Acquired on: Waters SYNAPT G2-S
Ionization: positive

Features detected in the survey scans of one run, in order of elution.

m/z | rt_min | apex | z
588.285 | 6.30 | 3.0e3 | -
744.365 | 6.30 | 2.9e3 | -
839.409 | 6.30 | 2.3e3 | -
624.318 | 6.30 | 1.8e3 | -
525.263 | 6.30 | 1.7e3 | -
553.269 | 6.30 | 1.4e3 | -
651.316 | 6.30 | 1.4e3 | -
716.324 | 6.30 | 1.3e3 | -
572.290 | 6.38 | 2.0e3 | -
844.399 | 6.38 | 1.8e3 | 2
512.769 | 6.38 | 1.6e3 | -
712.336 | 6.38 | 1.6e3 | -
539.281 | 6.38 | 1.6e3 | -
705.318 | 6.38 | 1.5e3 | -
845.157 | 6.38 | 1.4e3 | -
545.271 | 6.38 | 1.4e3 | -
303.108 | 6.44 | 4.5e3 | -
147.076 | 6.44 | 3.5e3 | -
701.333 | 6.44 | 2.4e3 | -
601.338 | 6.44 | 2.3e3 | -
603.295 | 6.44 | 2.2e3 | -
783.371 | 6.44 | 2.0e3 | -
660.309 | 6.44 | 1.9e3 | -
729.339 | 6.44 | 1.8e3 | -
805.396 | 6.44 | 1.4e3 | -
620.300 | 6.44 | 1.3e3 | -
688.334 | 6.44 | 1.1e3 | -
215.125 | 6.50 | 6.0e3 | -
581.285 | 6.50 | 4.7e3 | -
632.309 | 6.50 | 4.1e3 | -
636.327 | 6.50 | 2.2e3 | -
572.276 | 6.50 | 1.9e3 | -
827.386 | 6.50 | 1.6e3 | -
844.276 | 6.50 | 1.6e3 | -
832.391 | 6.50 | 1.5e3 | -
662.326 | 6.50 | 1.5e3 | -
639.299 | 6.50 | 1.3e3 | -
704.322 | 6.50 | 1.3e3 | -
112.956 | 6.58 | 3.6e3 | -
760.061 | 6.58 | 3.4e3 | -
598.294 | 6.58 | 3.2e3 | -
531.275 | 6.58 | 2.3e3 | -
653.288 | 6.58 | 2.3e3 | -
646.324 | 6.58 | 2.2e3 | -
788.884 | 6.58 | 2.0e3 | -
616.322 | 6.58 | 2.0e3 | -
167.917 | 6.58 | 2.0e3 | -
628.283 | 6.58 | 1.7e3 | -
536.283 | 6.58 | 1.7e3 | -
683.339 | 6.58 | 1.6e3 | -
756.356 | 6.58 | 1.5e3 | -
533.279 | 6.65 | 4.3e3 | -
844.415 | 6.65 | 1.9e3 | -
619.306 | 6.65 | 1.8e3 | -
518.256 | 6.65 | 1.6e3 | -
643.327 | 6.65 | 1.6e3 | -
638.295 | 6.65 | 1.6e3 | -
505.773 | 6.73 | 9.2e3 | 2
527.757 | 6.73 | 7.2e3 | 2
516.764 | 6.73 | 3.6e3 | -
694.345 | 6.73 | 2.2e3 | -
540.283 | 6.73 | 1.9e3 | -
413.264 | 6.73 | 1.7e3 | -
461.251 | 6.79 | 8.8e3 | -
631.300 | 6.79 | 2.5e3 | 2
642.301 | 6.79 | 2.5e3 | -
745.356 | 6.79 | 1.6e3 | -
740.352 | 6.79 | 1.5e3 | -
653.280 | 6.87 | 3.6e3 | 2
778.641 | 6.87 | 3.2e3 | -
720.344 | 6.87 | 2.9e3 | -
710.322 | 6.87 | 1.4e3 | -
811.362 | 6.87 | 1.4e3 | -
621.301 | 6.87 | 1.4e3 | -
737.327 | 6.87 | 1.2e3 | -
630.521 | 6.94 | 7.4e3 | -
545.282 | 6.94 | 2.6e3 | -
604.308 | 6.94 | 2.3e3 | -
690.328 | 6.94 | 2.2e3 | -
771.363 | 6.94 | 2.1e3 | -
676.321 | 6.94 | 2.0e3 | -
575.287 | 6.94 | 1.9e3 | -
708.335 | 6.94 | 1.5e3 | -
139.988 | 6.94 | 1.4e3 | -
631.323 | 7.00 | 5.1e3 | -
788.161 | 7.00 | 5.0e3 | -
788.396 | 7.00 | 3.7e3 | -
780.384 | 7.00 | 3.1e3 | -
620.307 | 7.00 | 2.7e3 | -
791.367 | 7.00 | 2.7e3 | -
697.346 | 7.00 | 2.4e3 | -
683.328 | 7.00 | 1.9e3 | -
589.299 | 7.00 | 1.6e3 | -
796.378 | 7.00 | 1.5e3 | -
191.940 | 7.00 | 1.5e3 | -
619.331 | 7.08 | 8.7e3 | -
653.315 | 7.08 | 2.9e3 | -
650.317 | 7.08 | 2.9e3 | -
717.331 | 7.08 | 2.7e3 | -
729.354 | 7.08 | 2.0e3 | -
836.382 | 7.08 | 1.6e3 | -
733.331 | 7.08 | 1.6e3 | -
531.271 | 7.08 | 1.5e3 | -
793.179 | 7.14 | 5.0e3 | -
716.371 | 7.14 | 3.9e3 | -
793.581 | 7.14 | 3.1e3 | -
763.363 | 7.14 | 2.5e3 | -
773.374 | 7.14 | 2.4e3 | -
673.331 | 7.14 | 2.4e3 | -
552.275 | 7.14 | 2.0e3 | -
731.366 | 7.14 | 1.9e3 | -
765.377 | 7.14 | 1.8e3 | -
680.336 | 7.14 | 1.7e3 | -
698.340 | 7.14 | 1.6e3 | -
663.342 | 7.23 | 4.9e3 | -
519.269 | 7.23 | 4.7e3 | -
512.780 | 7.23 | 3.1e3 | -
551.276 | 7.23 | 2.5e3 | -
635.306 | 7.23 | 2.5e3 | -
724.353 | 7.23 | 2.4e3 | -
133.061 | 7.23 | 2.1e3 | -
593.307 | 7.23 | 1.9e3 | -
820.393 | 7.23 | 1.8e3 | -
709.354 | 7.23 | 1.7e3 | -
517.263 | 7.29 | 8.3e3 | -
517.514 | 7.29 | 7.0e3 | -
792.976 | 7.29 | 5.4e3 | -
793.376 | 7.29 | 4.8e3 | -
579.285 | 7.29 | 3.7e3 | -
607.310 | 7.29 | 3.6e3 | -
783.847 | 7.29 | 2.6e3 | -
725.346 | 7.29 | 2.4e3 | -
707.347 | 7.29 | 2.3e3 | -
793.781 | 7.29 | 2.1e3 | -
802.390 | 7.29 | 1.5e3 | -
297.058 | 7.29 | 1.4e3 | -
661.330 | 7.37 | 4.0e3 | -
755.566 | 7.37 | 3.2e3 | -
792.371 | 7.37 | 2.4e3 | -
755.165 | 7.37 | 2.4e3 | -
638.332 | 7.37 | 2.1e3 | -
647.322 | 7.37 | 2.1e3 | -
652.318 | 7.37 | 1.9e3 | -
742.347 | 7.43 | 9.1e3 | -
629.823 | 7.43 | 8.3e3 | 2
606.317 | 7.49 | 7.8e3 | -
544.293 | 7.49 | 7.8e3 | -
841.404 | 7.49 | 3.6e3 | -
587.960 | 7.49 | 3.6e3 | -
755.368 | 7.49 | 2.6e3 | -
562.294 | 7.58 | 7.9e3 | -
642.763 | 7.58 | 7.7e3 | -
619.440 | 7.58 | 6.4e3 | -
668.486 | 7.58 | 6.3e3 | -
658.341 | 7.58 | 6.3e3 | -
695.641 | 7.58 | 6.3e3 | -
779.383 | 7.58 | 6.2e3 | -
707.646 | 7.58 | 5.8e3 | -
618.814 | 7.58 | 5.8e3 | -
707.503 | 7.58 | 5.5e3 | -
836.904 | 7.58 | 5.3e3 | -
801.398 | 7.58 | 4.9e3 | -
612.306 | 7.58 | 4.6e3 | -
811.413 | 7.58 | 4.0e3 | -
676.335 | 7.58 | 3.8e3 | -
568.289 | 7.58 | 3.2e3 | -
774.388 | 7.58 | 3.2e3 | -
831.416 | 7.58 | 3.1e3 | -
640.318 | 7.58 | 3.1e3 | -
652.339 | 7.58 | 2.9e3 | -
684.334 | 7.58 | 2.4e3 | -
626.308 | 7.58 | 2.4e3 | -
674.329 | 7.58 | 2.1e3 | -
694.636 | 7.64 | 8.3e3 | -
689.347 | 7.64 | 8.2e3 | -
682.350 | 7.64 | 6.8e3 | -
715.790 | 7.64 | 3.0e3 | -
747.373 | 7.64 | 2.6e3 | -
837.387 | 7.64 | 2.2e3 | -
661.542 | 7.72 | 9.0e3 | -
702.357 | 7.72 | 8.8e3 | 1
702.498 | 7.72 | 7.0e3 | -
681.057 | 7.72 | 6.7e3 | -
680.912 | 7.72 | 6.2e3 | -
635.321 | 7.72 | 5.0e3 | -
818.913 | 7.72 | 4.4e3 | -
681.345 | 7.72 | 4.2e3 | -
692.344 | 7.72 | 2.9e3 | -
540.280 | 7.72 | 2.6e3 | -
623.320 | 7.72 | 2.4e3 | -
644.338 | 7.72 | 2.0e3 | -
679.922 | 7.79 | 8.7e3 | -
782.393 | 7.79 | 8.5e3 | 3
668.339 | 7.79 | 8.4e3 | -
661.744 | 7.79 | 7.3e3 | -
790.405 | 7.79 | 7.2e3 | -
707.359 | 7.79 | 7.1e3 | -
680.758 | 7.79 | 7.1e3 | -
593.308 | 7.79 | 6.6e3 | -
576.299 | 7.79 | 6.2e3 | -
